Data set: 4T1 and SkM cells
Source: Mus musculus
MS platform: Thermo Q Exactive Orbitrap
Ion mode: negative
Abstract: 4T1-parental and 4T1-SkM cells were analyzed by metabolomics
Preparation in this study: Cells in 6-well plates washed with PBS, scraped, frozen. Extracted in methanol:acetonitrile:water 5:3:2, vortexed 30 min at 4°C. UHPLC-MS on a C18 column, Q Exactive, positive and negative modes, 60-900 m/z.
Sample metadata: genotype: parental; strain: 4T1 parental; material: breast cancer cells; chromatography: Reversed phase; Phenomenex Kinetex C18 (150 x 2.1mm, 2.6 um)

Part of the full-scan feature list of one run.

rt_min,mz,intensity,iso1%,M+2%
2.82,254.220,2.1e3,-,-
2.82,90.008,2.6e4,-,-
2.82,89.013,5.0e3,-,-
2.82,150.030,3.7e3,-,-
2.82,178.061,3.3e3,-,-
2.82,228.205,2.3e3,-,-
2.83,155.035,9.5e3,-,-
2.83,170.046,8.8e3,-,-
2.83,117.020,6.4e3,-,-
2.83,145.015,6.3e3,-,-
2.83,168.030,6.3e3,-,-
2.83,161.046,6.1e3,-,-
2.83,144.019,5.4e3,-,-
2.83,173.046,4.3e3,-,-
2.84,847.627,5.1e3,-,-
2.84,166.993,3.0e3,-,-
2.84,182.921,2.9e3,-,-
2.84,820.602,1.8e3,-,-
2.85,146.071,7.7e3,-,-
2.85,205.073,5.3e3,-,-
2.85,237.089,3.6e3,-,-
2.85,133.040,3.5e3,-,-
2.85,131.043,3.1e3,-,-
2.85,613.384,2.8e3,-,-
2.85,286.084,2.1e3,-,-
2.86,94.924,4.4e4,-,-
2.86,521.394,1.5e4,-,-
2.86,125.898,7.4e3,-,-
2.86,792.577,4.1e3,-,-
2.86,105.018,3.7e3,-,-
2.86,657.335,3.5e3,-,-
2.86,642.576,2.9e3,-,-
2.86,282.208,2.6e3,-,-
2.86,389.520,2.3e3,-,-
2.86,141.985,2.3e3,-,-
2.87,283.104,3.0e3,-,-
2.87,215.051,2.3e3,-,-
2.88,160.911,3.6e3,-,-
2.88,399.227,3.0e3,-,-
2.88,307.195,2.5e3,-,-
2.88,145.032,2.5e3,-,-
2.89,248.582,1.5e4,-,-
2.89,247.120,4.3e3,-,-
2.89,677.449,2.8e3,-,-
2.89,187.133,2.6e3,-,-
2.89,129.018,2.0e3,-,-
2.90,92.024,3.7e4,-,-
2.90,663.508,6.2e3,-,-
2.90,127.050,3.2e3,-,-
2.90,132.922,2.9e3,-,-
2.90,513.360,2.7e3,-,-
2.90,191.107,2.5e3,-,-
2.91,417.341,7.9e4,26,-
2.91,323.220,5.8e4,17,-
2.91,313.192,5.1e4,17,37
2.91,511.473,4.8e4,-,-
2.91,729.626,3.7e4,47,15
2.91,337.236,3.1e4,27,-
2.91,315.254,1.8e4,-,-
2.91,533.454,1.8e4,-,-
2.91,291.210,1.6e4,-,-
2.91,613.560,1.3e4,-,-
2.91,114.996,2.0e3,-,-
2.92,108.995,8.7e4,-,-
2.92,242.176,1.6e4,-,-
2.92,160.934,1.5e4,-,-
2.92,495.318,1.2e4,32,-
2.92,561.438,9.9e3,-,-
2.92,244.985,7.6e3,-,-
2.92,807.602,6.9e3,-,-
2.92,156.998,5.5e3,-,-
2.92,157.991,5.4e3,-,-
2.92,80.915,5.2e3,-,-
2.92,395.151,5.1e3,-,-
2.92,227.793,4.0e3,-,-
2.92,248.973,3.6e3,-,-
2.92,209.102,2.9e3,-,-
2.92,164.034,2.8e3,-,-
2.92,583.513,2.6e3,-,-
2.92,118.931,2.8e4,-,-
2.92,91.029,1.9e4,-,-
2.92,120.019,1.2e4,-,-
2.92,188.093,3.5e3,-,-
2.92,146.054,3.3e3,-,-
2.92,138.030,3.1e3,-,-
2.92,151.014,2.7e3,-,-
2.93,90.008,2.7e4,-,-
2.93,122.035,1.6e4,-,-
2.94,611.544,8.2e4,40,-
2.94,327.254,2.2e4,-,-
2.94,377.237,1.8e4,-,-
2.94,349.236,9.8e3,-,-
2.94,363.251,6.3e3,-,-
2.94,208.105,3.2e3,-,-
2.95,267.233,3.2e3,-,-
2.95,266.152,2.6e3,-,-
2.95,141.066,2.5e3,-,-
2.95,116.962,1.8e3,-,-
2.96,132.945,3.8e3,-,-
2.96,172.097,3.7e3,-,-
2.96,230.986,3.0e3,-,-
2.96,704.569,2.2e3,-,-
2.97,120.019,1.6e4,-,-
2.97,141.019,1.6e4,-,-
2.97,155.035,1.5e4,-,-
2.97,93.008,1.2e4,-,-
2.97,117.019,9.4e3,-,-
2.97,161.082,8.6e3,-,-
2.97,130.027,4.7e3,-,-
2.97,169.061,2.4e3,-,-
2.97,132.056,4.5e4,-,-
2.97,90.008,3.4e4,-,-
2.97,108.019,1.4e4,-,-
2.97,150.066,1.2e4,-,-
2.97,174.078,6.6e3,-,-
2.97,212.094,5.7e3,-,-
2.97,216.089,4.7e3,-,-
2.97,190.073,4.1e3,-,-
2.97,202.073,4.1e3,-,-
2.97,158.071,3.2e3,-,-
2.97,466.309,3.1e3,-,-
2.97,141.985,3.1e3,-,-
2.97,150.001,2.9e3,-,-
2.97,209.004,2.9e3,-,-
2.97,294.982,2.7e3,-,-
2.97,389.522,2.5e3,-,-
2.97,194.048,2.4e3,-,-
2.97,859.690,2.3e3,-,-
2.97,309.175,2.3e3,-,-
2.98,248.080,7.5e4,19,-
2.98,118.931,3.0e4,-,-
2.98,587.339,2.4e4,-,-
2.98,536.381,2.1e4,-,-
2.98,241.072,1.9e4,-,-
2.98,246.122,1.6e4,-,-
2.98,526.294,8.7e3,-,-
2.98,614.358,4.9e3,-,-
2.98,224.803,4.2e3,-,-
2.98,327.180,3.5e3,-,-
2.98,452.294,3.4e3,-,-
2.98,780.571,3.4e3,-,-
2.98,249.078,3.3e3,-,-
2.98,249.153,2.2e3,-,-
2.99,185.154,3.0e3,-,-
2.99,221.067,2.9e3,-,-
3.00,417.322,1.3e4,-,-
3.00,136.862,1.2e4,-,-
3.00,210.078,6.1e3,-,-
3.00,191.057,4.7e3,-,-
3.00,208.934,4.0e3,-,-
3.00,239.105,3.9e3,-,-
3.00,307.194,3.6e3,-,-
3.00,702.541,3.1e3,-,-
3.00,467.232,2.8e3,-,-
3.00,283.104,2.7e3,-,-
3.00,99.007,2.5e3,-,-
3.01,119.946,1.9e4,-,-
3.01,225.796,1.2e4,-,-
3.01,125.899,1.0e4,-,-
3.01,588.341,9.5e3,-,-
3.01,403.307,9.0e3,-,-
3.01,847.627,3.9e3,-,-
3.01,116.070,2.7e3,-,-
3.01,175.886,2.5e3,-,-
3.02,307.264,1.1e4,-,-
3.02,138.066,9.8e3,-,-
3.02,537.383,6.8e3,-,-
3.02,144.041,4.4e3,-,-
3.02,171.019,4.0e3,-,-
3.02,67.029,3.8e3,-,-
3.02,171.041,3.1e3,-,-
3.02,145.032,2.8e3,-,-
3.02,154.946,2.7e3,-,-
3.02,612.331,2.6e3,-,-
3.03,145.086,2.9e3,-,-
3.03,214.859,2.5e3,-,-
3.03,178.880,2.5e3,-,-
3.05,269.249,7.3e4,17,-
3.05,671.351,3.7e3,-,-
3.06,599.544,1.0e4,-,-
3.06,213.186,4.2e3,-,-
3.06,429.213,4.0e3,-,-
3.06,557.498,2.9e3,-,-
3.06,171.011,2.6e3,-,-
3.06,761.561,2.5e3,-,-
3.07,131.035,1.0e5,-,-
3.07,145.051,7.3e4,-,-
3.07,133.051,6.1e4,8,-
3.07,91.029,5.0e4,-,-
3.07,116.024,4.8e4,-,-
3.07,122.035,4.4e4,-,-
3.07,108.019,4.3e4,-,-
3.07,104.024,3.7e4,-,-
3.07,117.019,3.7e4,-,-
3.07,109.039,3.6e4,-,-
3.07,118.040,3.5e4,-,-
3.07,157.051,3.5e4,-,-
3.07,93.008,3.3e4,-,-
3.07,99.019,2.9e4,-,-
3.07,120.019,2.8e4,-,-
